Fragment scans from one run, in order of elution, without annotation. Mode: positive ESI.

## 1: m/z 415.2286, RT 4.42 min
• 415.232	9999
• 406.755	1008
• 404.158	824
• 403.678	767
• 397.223	2301
• 397.159	781
• 395.139	881
• 387.212	1065
• 366.195	881
• 362.238	824
• 354.169	909
• 338.379	966
• 326.981	781
• 325.212	781
• 305.667	923
• 304.666	923
• 281.134	881
• 278.182	767
• 263.038	752
• 254.132	1080
• 246.103	909
• 227.124	2286
• 218.084	881
• 217.133	852
• 211.090	1065
• 189.116	1449
• 187.083	752
• 171.100	2998
• 170.157	1108
• 153.089	1250
• 140.111	923
• 125.096	1463
• 109.099	1321
• 107.051	781
• 105.069	781
• 97.101	1520

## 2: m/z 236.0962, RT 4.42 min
• 236.098	9999
• 229.999	812
• 228.092	937
• 227.090	1172
• 227.059	2390
• 226.080	828
• 225.049	765
• 222.091	922
• 221.078	812
• 217.195	734
• 217.104	1141
• 214.105	875
• 212.046	922
• 209.088	703
• 209.050	1921
• 193.081	875
• 191.037	937
• 189.018	750
• 177.162	812
• 177.088	922
• 174.983	843
• 171.106	1203
• 170.066	890
• 163.001	828
• 146.014	734
• 135.080	890
• 125.093	1875
• 119.047	1031
• 114.088	812
• 97.102	1843
• 93.068	734

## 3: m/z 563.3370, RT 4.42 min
• 563.341	9999
• 561.335	1587
• 560.317	377
• 545.359	353
• 543.335	377
• 528.806	330
• 527.978	493
• 507.336	359
• 505.335	1286
• 462.778	336
• 430.290	377
• 412.192	342
• 410.162	440
• 381.236	330
• 371.202	336
• 359.142	388
• 351.223	353
• 348.191	406
• 321.123	487
• 306.186	464
• 305.838	342
• 305.158	342
• 301.092	371
• 293.187	423
• 283.093	371
• 279.159	359
• 269.151	336
• 229.134	324
• 225.180	324
• 221.128	377
• 210.117	411
• 199.148	348
• 191.109	336
• 152.108	324
• 133.061	371
• 127.076	429

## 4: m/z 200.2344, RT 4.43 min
• 200.237	9999
• 197.073	626
• 195.069	447
• 188.077	793
• 185.049	581
• 182.952	547
• 179.074	358
• 177.085	626
• 176.093	570
• 175.964	223
• 171.136	682
• 163.143	559
• 159.094	626
• 158.154	570
• 157.087	737
• 157.002	514
• 153.084	268
• 139.076	503
• 139.015	402
• 125.094	893
• 107.047	424
• 105.040	525
• 99.066	849
• 95.081	570
• 79.058	615

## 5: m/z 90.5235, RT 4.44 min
• 90.522	2021
• 88.757	433
• 88.500	1913
• 88.022	9999
• 88.001	2563
• 81.519	794
• 79.127	1047
• 79.015	4658

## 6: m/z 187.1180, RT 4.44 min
• 187.118	9999
• 174.076	594
• 173.072	2968
• 171.106	1872
• 168.105	1553
• 167.041	2512
• 163.968	1826
• 163.116	2009
• 145.100	1826
• 144.985	1461
• 141.943	1506
• 129.061	2282
• 128.934	1826
• 127.074	2192
• 125.988	913
• 125.099	2282
• 125.047	3608
• 123.077	2192
• 119.970	2602
• 117.960	2374
• 105.032	3059
• 95.079	822

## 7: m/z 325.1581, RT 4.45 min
• 325.162	9999
• 323.224	1363
• 323.166	2619
• 313.033	1363
• 310.183	1817
• 309.208	1310
• 307.178	1871
• 307.148	1283
• 306.173	1550
• 303.289	1203
• 295.222	1203
• 294.133	1256
• 292.132	1550
• 285.276	4304
• 284.176	1390
• 273.186	1310
• 267.274	1498
• 267.151	1525
• 255.114	1498
• 237.202	1390
• 237.095	1604
• 218.058	1363
• 215.091	1337
• 211.137	1684
• 197.048	1738
• 196.121	1604
• 195.102	1631
• 193.126	2486
• 191.098	1738
• 183.100	1471
• 177.120	1417
• 155.108	1631
• 149.091	1390
• 147.128	1577
• 143.107	1684
• 125.061	1256

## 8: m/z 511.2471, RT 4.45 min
• 511.253	9999
• 509.334	1632
• 509.293	1434
• 509.278	921
• 509.263	1145
• 502.809	789
• 491.242	710
• 489.735	750
• 479.291	908
• 465.132	724
• 451.185	737
• 435.256	1053
• 394.230	776
• 383.718	710
• 363.216	842
• 329.191	1000
• 325.680	895
• 325.168	1039
• 293.130	763
• 267.177	881
• 267.154	803
• 267.117	1632
• 239.812	1092
• 239.054	724
• 207.139	737
• 198.153	698
• 190.106	947
• 183.027	789
• 179.072	737
• 171.025	855
• 167.069	724
• 163.114	829
• 151.079	973
• 145.048	763
• 141.088	776
• 85.024	698

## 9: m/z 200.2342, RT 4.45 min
• 200.236	9999
• 191.032	976
• 184.787	396
• 184.157	422
• 183.068	1372
• 181.150	1424
• 176.966	686
• 171.057	1556
• 163.141	1688
• 162.088	1583
• 159.939	1504
• 156.141	1399
• 153.124	1240
• 151.116	1742
• 140.975	1399
• 139.114	1583
• 127.022	1610
• 126.104	1319
• 125.092	1899
• 107.086	1293
• 107.051	660
• 105.071	1399
• 96.965	1161
• 93.068	1424

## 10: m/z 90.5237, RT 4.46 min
• 88.068	411
• 88.055	1518
• 88.021	5917
• 87.965	1677
• 82.003	886
• 80.017	2152
• 79.017	9999

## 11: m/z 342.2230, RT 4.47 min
• 342.225	8438
• 340.273	3476
• 324.216	6031
• 322.251	3830
• 319.104	4043
• 311.229	4116
• 311.116	3758
• 306.205	4965
• 299.171	3830
• 297.151	3971
• 291.148	4116
• 269.193	5959
• 268.182	4116
• 267.095	4965
• 263.155	3617
• 253.153	4257
• 249.185	9999
• 201.037	3758
• 199.070	3545
• 193.150	3830
• 190.106	4539
• 189.109	4326
• 182.117	5391
• 181.121	3404
• 172.097	4043
• 164.083	4539
• 143.009	3404
• 141.095	3830
• 137.133	3617
• 135.082	3404
• 129.061	4539
• 125.094	3404
• 109.106	3617
• 107.051	5818
• 101.090	4185
• 97.102	4683

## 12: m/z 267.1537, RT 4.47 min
• 267.154	9999
• 263.074	2246
• 251.165	3259
• 249.130	3435
• 249.097	2114
• 243.124	2423
• 241.080	2467
• 236.106	3877
• 231.135	2291
• 227.096	1498
• 225.073	2246
• 224.118	2026
• 223.130	1938
• 219.094	2070
• 218.087	1586
• 216.105	2600
• 213.099	1542
• 212.107	2379
• 209.123	1586
• 195.144	1806
• 195.038	2688
• 173.127	2423
• 173.088	2158
• 165.127	2820
• 156.990	1763
• 155.110	1806
• 127.072	2820
• 125.094	2114
• 121.040	1542
• 120.094	2776
• 113.131	2467
• 98.986	2202
• 97.098	2776
• 93.070	2335
• 86.055	2644
• 85.099	2688

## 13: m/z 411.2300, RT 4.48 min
• 409.265	9585
• 409.251	5155
• 409.236	9999
• 396.295	6388
• 393.247	5155
• 392.280	5155
• 392.248	5566
• 390.661	7423
• 382.199	5669
• 380.135	6388
• 374.653	6698
• 333.196	6284
• 314.192	5876
• 293.198	5359
• 291.201	7113
• 284.153	5773
• 279.146	9171
• 276.135	7320
• 270.125	5359
• 251.168	6802
• 241.089	5359
• 229.074	6184
• 221.181	5566
• 220.052	5462
• 209.042	6284
• 200.059	5155
• 191.133	5462
• 182.156	6284
• 163.108	5669
• 142.080	5255
• 141.012	5255
• 133.096	5566
• 125.096	5462
• 121.100	5773
• 121.084	5669
• 95.085	6284

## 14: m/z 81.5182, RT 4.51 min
• 79.016	9999

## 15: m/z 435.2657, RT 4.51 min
• 433.256	9999
• 424.125	3462
• 421.166	3526
• 418.298	3720
• 417.267	4102
• 415.233	3462
• 414.179	3654
• 398.727	4230
• 396.786	3462
• 396.271	3654
• 395.102	3462
• 390.193	5128
• 385.181	3848
• 364.172	3526
• 353.141	3526
• 348.221	3398
• 343.096	3911
• 337.198	3848
• 323.249	3783
• 323.170	3720
• 296.191	3848
• 291.150	3398
• 264.131	3783
• 256.281	3911
• 245.135	5194
• 241.142	3911
• 228.126	3398
• 227.128	6026
• 218.064	3526
• 189.097	3398
• 183.124	3592
• 181.078	3783
• 177.157	4486
• 157.087	3720
• 99.042	3720
• 97.099	4486

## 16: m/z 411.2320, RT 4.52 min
• 411.235	9999
• 409.269	1861
• 409.240	1935
• 409.226	3503
• 409.211	3869
• 409.135	2153
• 408.745	2920
• 403.699	2372
• 402.739	1970
• 385.189	2263
• 379.244	1898
• 375.204	1825
• 370.079	2590
• 366.203	2043
• 359.252	2153
• 357.229	1861
• 355.077	2300
• 354.174	2226
• 313.110	2445
• 251.130	2116
• 245.189	1861
• 235.104	2116
• 230.081	1935
• 223.145	2517
• 215.123	2190
• 213.114	1935
• 208.131	1861
• 183.097	1788
• 178.061	1935
• 155.105	2116
• 145.100	2335
• 143.045	1898
• 133.091	1861
• 123.041	1788
• 109.104	2372
• 104.106	2190

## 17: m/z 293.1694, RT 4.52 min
• 291.158	8915
• 289.854	6216
• 283.087	7293
• 277.128	8244
• 275.104	7024
• 273.022	6891
• 271.112	7160
• 265.118	7838
• 247.084	6618
• 246.103	6080
• 239.202	8782
• 236.072	5811
• 234.120	5811
• 233.195	5538
• 232.184	6755
• 229.077	7024
• 223.136	7566
• 213.125	8377
• 207.142	5943
• 192.131	7566
• 183.097	7433
• 179.067	5538
• 171.096	7699
• 169.120	6755
• 164.078	8244
• 157.085	5811
• 151.130	8649
• 143.088	6080
• 137.128	8104
• 137.091	5811
• 135.080	9999
• 123.110	7024
• 121.062	8377
• 117.999	6755
• 111.082	8782
• 91.055	7971

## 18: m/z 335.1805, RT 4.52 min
• 333.184	5428
• 317.219	8666
• 315.244	5904
• 314.729	4475
• 312.086	4475
• 310.667	5235
• 308.087	4667
• 305.132	5904
• 304.215	8378
• 302.174	5144
• 293.161	9999
• 292.207	6188
• 283.077	5428
• 280.234	4667
• 275.130	5332
• 253.169	5235
• 231.054	5048
• 219.108	6000
• 211.064	5808
• 207.099	5428
• 203.012	4855
• 201.100	6000
• 199.064	6857
• 197.045	6188
• 196.007	4759
• 193.111	5048
• 192.106	5524
• 180.072	6092
• 175.149	4379
• 171.122	4475
• 157.080	5048
• 156.106	4475
• 149.058	4667
• 147.072	4855
• 133.066	5332
• 75.058	4951

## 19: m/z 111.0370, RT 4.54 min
• 109.018	4016
• 106.096	2651
• 106.010	4016
• 102.031	4848
• 101.011	5454
• 100.015	5605
• 99.018	4394
• 97.029	5000
• 97.006	4848
• 93.003	5000
• 91.027	5151
• 91.006	5000
• 88.020	9999
• 88.001	3711
• 79.017	8407

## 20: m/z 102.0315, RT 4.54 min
• 102.035	634
• 100.033	570
• 97.028	2517
• 91.027	1236
• 89.023	731
• 88.117	581
• 88.022	9999
• 82.023	828
• 79.016	7118

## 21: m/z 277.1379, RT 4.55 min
• 277.140	9999
• 273.101	1688
• 271.075	1187
• 270.106	1504
• 267.154	1767
• 259.199	1108
• 259.103	1477
• 258.200	1055
• 255.098	501
• 253.013	976
• 238.080	1504
• 236.115	1504
• 236.042	2085
• 231.096	1161
• 217.110	1161
• 215.071	633
• 214.980	1135
• 211.982	1081
• 209.109	1688
• 209.057	1161
• 203.106	1715
• 201.043	2744
• 200.964	1003
• 193.967	923
• 193.048	660
• 192.998	844
• 184.119	1556
• 179.032	1161
• 163.968	976
• 139.080	1372
• 137.137	1399
• 132.099	1029
• 125.130	1451
• 121.104	1636
• 121.043	1108
• 119.084	1610

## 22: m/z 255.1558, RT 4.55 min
• 255.156	1231
• 248.096	904
• 241.083	1457
• 239.840	879
• 239.233	1080
• 238.178	879
• 237.144	1130
• 235.944	1407
• 235.232	1759
• 233.091	1206
• 227.066	1633
• 212.986	1156
• 210.117	1256
• 197.078	1759
• 196.139	628
• 195.136	9999
• 195.102	1005
• 191.139	1533
• 187.023	904
• 175.144	1356
• 171.106	1633
• 168.087	1206
• 167.144	1256
• 159.117	1105
• 151.106	1256
• 149.137	1055
• 140.080	1105
• 139.073	1658
• 137.135	1055
• 137.101	1909
• 135.089	1332
• 121.100	1557
• 119.084	1206
• 111.082	1709
• 111.039	1482
• 109.101	854

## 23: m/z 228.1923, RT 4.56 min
• 228.192	9999
• 217.072	3156
• 216.129	2842
• 211.164	3051
• 209.938	2683
• 209.150	5527
• 209.117	2737
• 209.045	2527
• 204.066	3156
• 204.046	2842
• 193.157	3315
• 193.120	2946
• 187.122	2842
• 175.151	3051
• 172.063	2790
• 169.128	3000
• 166.157	2632
• 165.158	3000
• 165.140	2737
• 162.062	3105
• 151.140	2790
• 151.105	3264
• 151.086	2842
• 145.952	2683
• 144.965	2578
• 140.050	3420
• 134.099	2946
• 129.969	3000
• 118.941	2737
• 109.101	4895
• 105.034	2632
• 101.061	2632
• 96.083	2632
• 95.089	2946
• 95.054	2842
• 83.086	3051

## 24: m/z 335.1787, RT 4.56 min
• 333.198	8161
• 333.166	3509
• 327.251	4563
• 326.183	6229
• 322.209	4299
• 313.688	5351
• 313.156	4648
• 311.124	4738
• 307.089	3948
• 306.159	4123
• 305.143	3948
• 301.168	3596
• 294.184	4299
• 294.109	5616
• 293.174	3684
• 285.143	3596
• 279.236	3509
• 277.142	9999
• 275.081	4036
• 267.147	4473
• 262.095	4473
• 231.012	3772
• 228.099	4299
• 225.079	4211
• 221.051	4036
• 219.094	4648
• 207.099	5351
• 197.112	3596
• 193.092	3509
• 189.130	4738
• 167.082	5526
• 165.048	5702
• 159.064	5526
• 149.099	3772
• 137.075	4211
• 100.947	3948

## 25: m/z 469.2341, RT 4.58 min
• 469.241	9999
• 467.267	2673
• 467.233	1345
• 453.259	1655
• 451.202	1000
• 449.280	1017
• 436.181	1621
• 433.227	1052
• 431.204	1207
• 428.188	1086
• 413.256	948
• 413.082	1155
• 410.795	1224
• 381.110	1086
• 372.227	1000
• 362.246	1034
• 360.010	948
• 341.682	1155
• 335.220	1052
• 323.664	1086
• 305.160	1086
• 301.158	1103
• 297.110	948
• 281.140	1448
• 267.117	1155
• 253.115	1034
• 252.137	1189
• 248.206	965
• 248.074	948
• 211.092	1982
• 203.080	1086
• 186.083	1120
• 179.077	948
• 173.135	948
• 139.114	1086
• 139.044	948

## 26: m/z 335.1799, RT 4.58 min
• 335.180	9999
• 333.211	2329
• 333.193	4074
• 333.088	2705
• 328.134	2054
• 325.116	1815
• 304.153	2431
• 290.217	1678
• 287.113	2329
• 286.136	2226
• 283.100	1678
• 251.105	2295
• 250.040	1815
• 240.099	2500
• 233.070	2020
• 231.102	1883
• 213.114	2123
• 212.043	1712
• 202.106	1678
• 187.067	2192
• 178.085	1815
• 177.096	1815
• 175.115	2226
• 166.054	1952
• 165.063	1883
• 164.108	3220
• 163.029	2020
• 158.966	1918
• 157.129	1644
• 154.059	2192
• 153.079	2020
• 151.111	1747
• 149.104	1986
• 147.046	1678
• 129.101	2363
• 121.106	1918

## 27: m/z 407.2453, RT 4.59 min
• 407.249	9999
• 405.276	1202
• 405.206	1695
• 400.175	1116
• 398.203	1180
• 379.663	1395
• 369.299	1073
• 362.238	1416
• 362.147	1073
• 361.133	1073
• 356.669	1653
• 346.237	1180
• 321.095	1330
• 275.130	1180
• 263.152	1159
• 255.133	1223
• 251.124	1244
• 237.147	1094
• 236.079	1416
• 211.079	1308
• 209.051	1030
• 205.190	1094
• 187.135	1116
• 174.066	1137
• 173.090	1030
• 163.075	1202
• 162.098	1352
• 159.114	1052
• 150.134	1052
• 150.063	1244
• 149.058	1308
• 139.049	2531
• 137.058	1288
• 110.104	1116
• 99.080	1008
• 84.067	1180

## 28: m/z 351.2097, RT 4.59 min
• 351.210	9999
• 349.205	7538
• 349.153	3076
• 348.927	2409
• 334.171	2871
• 333.655	3178
• 320.204	3383
• 311.102	2666
• 310.099	2512
• 297.875	2871
• 291.038	2717
• 287.190	2409
• 283.087	2358
• 267.167	2820
• 260.170	2871
• 247.116	3127
• 247.081	2871
• 234.071	3076
• 233.143	2358
• 225.091	2768
• 223.062	2409
• 222.156	3230
• 202.052	3230
• 201.052	3435
• 197.112	2461
• 196.085	3486
• 195.063	2563
• 194.053	2871
• 181.054	3127
• 175.070	2614
• 157.012	3589
• 125.094	2409
• 125.052	3845
• 121.040	3435
• 109.066	3230
• 107.082	2666

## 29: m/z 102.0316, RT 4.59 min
• 100.032	6161
• 99.860	465
• 97.026	1919
• 91.027	3867
• 89.025	1337
• 88.021	9911
• 79.016	9999

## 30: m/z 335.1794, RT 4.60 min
• 335.182	9999
• 333.204	5327
• 333.166	2942
• 319.181	1568
• 317.209	1438
• 292.105	2124
• 290.198	1503
• 288.126	1929
• 287.160	1929
• 282.097	2190
• 279.233	1666
• 277.221	1471
• 273.107	1634
• 273.084	1438
• 271.095	1960
• 261.276	2026
• 260.039	2059
• 257.124	1568
• 240.932	1471
• 228.072	2091
• 224.077	1960
• 222.085	1471
• 221.117	1830
• 216.184	1438
• 211.102	1929
• 207.133	1929
• 203.131	1503
• 181.099	1568
• 173.041	1896
• 159.051	2157
• 157.122	1765
• 138.060	1503
• 127.074	1765
• 116.102	1699
• 109.102	2091
• 93.072	2059

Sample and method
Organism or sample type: Homo sapiens
Mass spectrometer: maXis
Time: 4 months after first collection (Time2)
Extract: ethanol-water (1:1)
Material: hand skin swab
Method: maXis Impact, ESI positive
Dataset: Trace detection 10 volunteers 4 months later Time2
